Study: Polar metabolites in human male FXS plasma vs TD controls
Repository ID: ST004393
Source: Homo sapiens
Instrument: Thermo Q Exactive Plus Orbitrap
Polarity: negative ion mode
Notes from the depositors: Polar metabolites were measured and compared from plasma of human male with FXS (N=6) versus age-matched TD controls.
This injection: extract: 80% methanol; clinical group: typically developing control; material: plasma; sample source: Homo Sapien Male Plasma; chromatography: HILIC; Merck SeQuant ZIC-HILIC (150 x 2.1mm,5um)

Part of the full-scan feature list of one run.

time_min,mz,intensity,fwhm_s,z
1.87,277.217,4.7e6,10,-
1.87,222.162,4.3e6,9,2
1.87,445.333,4.0e6,11,1
1.87,539.433,3.3e6,11,1
1.87,591.464,2.6e6,11,1
1.87,519.406,2.2e6,10,1
1.87,493.391,2.0e6,10,1
1.87,449.364,1.6e6,12,1
1.87,246.191,1.4e6,10,2
1.87,495.406,1.4e6,11,1
1.87,259.199,1.3e6,10,-
1.87,245.183,1.2e6,11,2
1.87,224.178,1.2e6,10,2
1.87,549.453,1.0e6,11,1
1.87,267.197,9.1e5,10,2
1.89,258.191,1.7e6,11,2
1.89,231.168,1.5e6,10,2
1.89,511.401,1.1e6,11,1
1.89,509.385,8.9e5,12,1
1.91,255.233,4.9e7,10,1
1.91,369.174,1.1e7,10,1
1.91,233.183,3.2e6,11,2
1.91,465.359,3.2e6,12,1
1.91,303.145,2.5e6,8,1
1.91,447.349,2.4e6,13,1
1.91,232.175,2.0e6,11,-
1.91,517.390,1.9e6,12,-
1.91,223.170,1.8e6,11,-
1.91,491.375,1.7e6,11,1
1.91,842.557,1.3e6,16,1
1.91,268.706,1.3e6,9,-
1.91,535.401,1.2e6,12,-
1.91,844.572,1.1e6,16,1
1.91,244.176,9.4e5,11,2
1.91,241.181,9.1e5,11,-
1.91,271.228,8.7e5,11,-
1.92,467.375,4.1e6,12,1
1.92,227.201,3.8e6,9,-
1.92,253.217,2.9e6,10,1
1.92,248.080,2.8e6,10,2
1.92,397.205,1.6e6,9,-
1.92,225.186,8.7e5,10,-
1.94,818.557,4.4e6,17,1
1.94,537.417,4.1e6,11,1
1.94,291.125,2.2e6,10,2
1.94,489.359,1.4e6,11,1
1.94,425.364,1.1e6,14,1
1.94,241.217,9.5e5,10,1
1.94,846.588,9.2e5,20,1
1.94,463.344,2.8e6,12,1
1.94,374.245,1.6e6,9,1
1.94,483.370,1.4e6,13,1
1.94,437.328,1.2e6,11,1
1.94,461.328,9.9e5,14,1
1.94,439.343,9.8e5,14,1
1.94,671.467,9.4e5,16,1
1.96,238.077,2.4e6,10,2
1.96,199.170,2.0e6,10,1
1.96,254.623,1.7e6,10,-
1.96,131.035,1.2e6,4,-
1.98,182.130,8.5e5,14,2
1.99,413.201,1.5e6,10,1
1.99,383.154,1.2e6,9,1
1.99,481.354,1.0e6,14,-
1.99,391.286,1.0e6,13,1
2.01,365.270,1.0e6,13,1
2.03,106.040,1.5e7,21,-
2.03,171.138,2.6e6,9,1
2.03,91.029,1.9e6,47,-
2.03,131.035,1.4e6,6,-
2.03,105.045,1.0e6,44,-
2.04,255.631,1.1e6,10,2
2.04,453.323,1.0e6,10,1
2.06,193.123,1.4e6,10,1
2.06,183.138,1.3e6,9,-
2.10,157.122,1.7e6,11,1
2.10,169.123,1.4e6,11,1
2.11,245.049,6.8e6,7,1
2.11,498.290,1.9e6,8,1
2.11,500.279,1.2e6,10,1
2.13,165.091,3.6e6,9,1
2.13,584.358,3.8e6,11,1
2.13,437.268,1.6e6,10,1
2.15,476.279,2.8e6,10,1
2.15,225.069,1.3e6,10,2
2.15,224.061,9.7e6,11,2
2.15,604.326,9.2e5,10,1
2.15,225.059,8.6e5,11,2
2.17,143.107,3.3e6,10,1
2.18,580.326,8.9e6,10,1
2.18,433.236,3.5e6,10,1
2.18,582.342,2.8e6,11,1
2.20,435.252,2.3e6,11,1
2.20,494.326,1.0e6,10,1
2.20,556.326,1.7e7,10,1
2.20,409.236,7.0e6,10,1
2.24,187.006,7.8e7,10,1
2.24,230.013,2.8e6,10,1
2.24,107.049,1.7e6,10,-
2.24,246.075,1.5e6,8,2
2.27,153.018,2.4e6,9,1
2.29,134.046,4.4e6,46,-
2.29,242.176,1.9e6,7,1
2.29,291.125,1.0e6,10,-
2.32,448.307,1.5e7,8,1
2.32,215.002,1.6e6,10,1
2.32,141.091,9.0e5,10,-
2.32,254.095,8.5e5,11,-
2.34,391.286,4.5e6,9,1
2.39,129.055,3.0e7,9,1
2.39,263.628,3.3e6,6,2
2.39,285.126,9.5e5,5,1
2.41,203.001,1.1e7,10,1
2.41,267.124,2.6e6,6,1
2.41,115.075,1.1e6,11,-
2.42,464.301,1.3e6,5,1
2.43,131.035,1.0e6,6,-
2.48,116.906,1.5e7,11,1
2.51,172.991,5.0e7,11,1
2.51,120.900,5.5e6,11,1
2.51,160.896,4.7e6,11,1
2.51,93.033,2.5e6,14,1
2.51,164.890,1.5e6,11,-
2.55,135.044,9.4e5,23,-
2.58,106.040,1.2e7,13,-
2.72,91.021,3.0e6,17,-
2.72,131.035,1.6e6,37,-
2.74,94.979,9.2e6,17,-
2.80,226.018,1.5e6,10,1
2.82,115.039,2.4e6,20,1
2.82,179.057,1.6e6,16,1
2.84,188.986,6.4e6,10,1
2.86,106.040,1.5e7,24,-
2.86,109.039,3.1e6,54,-
2.86,91.029,2.0e6,36,1
2.86,121.051,1.6e6,59,-
2.86,128.034,9.1e5,162,-
2.91,134.046,4.6e6,13,-
2.91,172.957,3.3e6,27,-
2.98,178.050,2.4e6,24,-
3.03,83.024,3.6e6,39,-
3.03,263.104,1.2e6,36,-
3.13,135.011,2.3e6,14,1
3.15,94.979,9.1e6,11,-
3.18,82.945,2.3e6,7,-
3.20,126.935,5.5e6,13,1
3.20,84.942,1.6e6,13,-
3.20,204.981,1.2e6,10,1
3.25,134.046,4.2e6,6,-
3.27,117.055,1.5e6,24,-
3.32,182.012,2.3e6,14,1
3.37,172.957,4.0e6,26,-
3.42,134.046,4.3e6,9,-
3.42,91.029,1.4e6,10,-
3.46,128.034,9.2e5,36,-
3.49,94.979,9.3e6,7,-
3.51,131.035,1.3e6,12,1
3.54,134.046,4.3e6,6,-
3.56,94.979,9.1e6,4,-
3.58,172.957,4.2e6,14,-
3.61,106.040,1.2e7,7,-
3.63,131.035,1.3e6,13,-
3.68,106.040,1.1e7,13,-
3.68,91.029,1.6e6,24,-
3.70,94.979,9.7e6,13,-
3.82,212.002,1.2e7,13,1
3.85,131.035,1.0e6,7,-
3.90,204.066,1.6e6,17,1
3.99,134.046,4.1e6,9,-
4.04,131.035,1.2e6,10,1
4.11,103.039,5.5e6,17,1
4.16,94.979,1.1e7,10,-
4.16,87.007,5.5e6,7,-
4.16,154.946,2.5e6,138,-
4.16,232.924,1.3e6,46,-
4.18,106.040,1.4e7,27,-
4.26,134.046,4.5e6,19,-
4.30,110.974,1.1e6,14,-
4.33,83.024,4.1e6,50,1
4.33,109.039,3.7e6,52,1
4.33,92.024,1.6e6,33,-
4.33,148.051,1.5e6,50,-
4.33,82.040,1.1e6,13,-
4.33,99.019,9.2e5,12,-
4.42,94.979,1.2e7,9,-
4.42,172.957,5.2e6,49,-
4.42,222.991,2.7e6,12,1
4.47,174.055,8.6e5,14,-
4.50,134.046,4.4e6,11,-
4.57,84.950,2.4e6,13,-
4.59,106.040,1.3e7,9,1
4.59,82.953,6.5e6,13,-
4.59,91.029,2.1e6,50,-
4.59,121.051,1.6e6,50,-
4.59,136.051,1.2e6,50,-
4.59,124.050,8.9e5,52,-
4.62,107.035,8.0e6,44,1
4.62,145.051,3.4e6,50,1
4.62,131.035,2.2e6,13,-
4.62,118.040,1.6e6,33,1
